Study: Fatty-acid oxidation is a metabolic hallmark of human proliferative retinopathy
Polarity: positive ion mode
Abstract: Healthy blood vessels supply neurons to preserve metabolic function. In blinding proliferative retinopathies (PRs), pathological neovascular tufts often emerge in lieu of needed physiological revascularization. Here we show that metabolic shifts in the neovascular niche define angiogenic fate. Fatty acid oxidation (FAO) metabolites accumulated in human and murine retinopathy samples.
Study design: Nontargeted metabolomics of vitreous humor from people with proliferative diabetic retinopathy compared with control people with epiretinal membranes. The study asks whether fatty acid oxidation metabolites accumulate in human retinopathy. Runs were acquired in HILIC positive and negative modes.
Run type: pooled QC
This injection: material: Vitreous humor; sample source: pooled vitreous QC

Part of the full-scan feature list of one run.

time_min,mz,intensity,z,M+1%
1.88,259.155,5.4e5,-,-
1.88,255.160,5.2e5,-,-
1.88,265.105,3.4e5,-,-
1.88,285.170,3.0e5,-,-
1.88,145.123,2.9e5,-,-
1.88,140.011,2.6e5,-,-
1.88,525.198,2.5e5,-,-
1.88,325.202,2.4e5,-,-
1.88,302.160,2.3e5,-,-
1.88,261.243,2.3e5,-,-
1.88,235.133,2.3e5,-,-
1.88,262.166,2.2e5,-,-
1.88,257.058,2.1e5,-,-
1.88,313.164,1.9e5,-,-
1.88,153.055,1.8e5,-,-
1.88,406.209,1.7e5,-,-
1.88,256.155,1.7e5,-,-
1.88,287.150,1.6e5,-,-
1.88,345.184,1.4e5,-,-
1.88,380.229,1.4e5,-,-
1.88,417.182,1.3e5,-,-
1.89,195.138,9.3e5,-,-
1.89,173.081,7.0e5,-,-
1.89,273.170,5.4e5,-,-
1.89,95.086,4.7e5,-,-
1.89,276.145,3.9e5,-,-
1.89,213.149,3.6e5,-,-
1.89,167.071,3.2e5,-,-
1.89,390.213,2.8e5,-,-
1.89,245.139,2.8e5,-,-
1.89,415.182,2.7e5,-,-
1.89,241.108,2.4e5,-,-
1.89,321.207,2.2e5,-,-
1.89,285.134,1.7e5,-,-
1.89,276.181,1.6e5,-,-
1.89,343.176,1.6e5,-,-
1.89,281.147,1.4e5,-,-
1.90,439.201,6.8e5,-,-
1.90,309.243,6.3e5,-,-
1.90,327.254,6.0e5,-,-
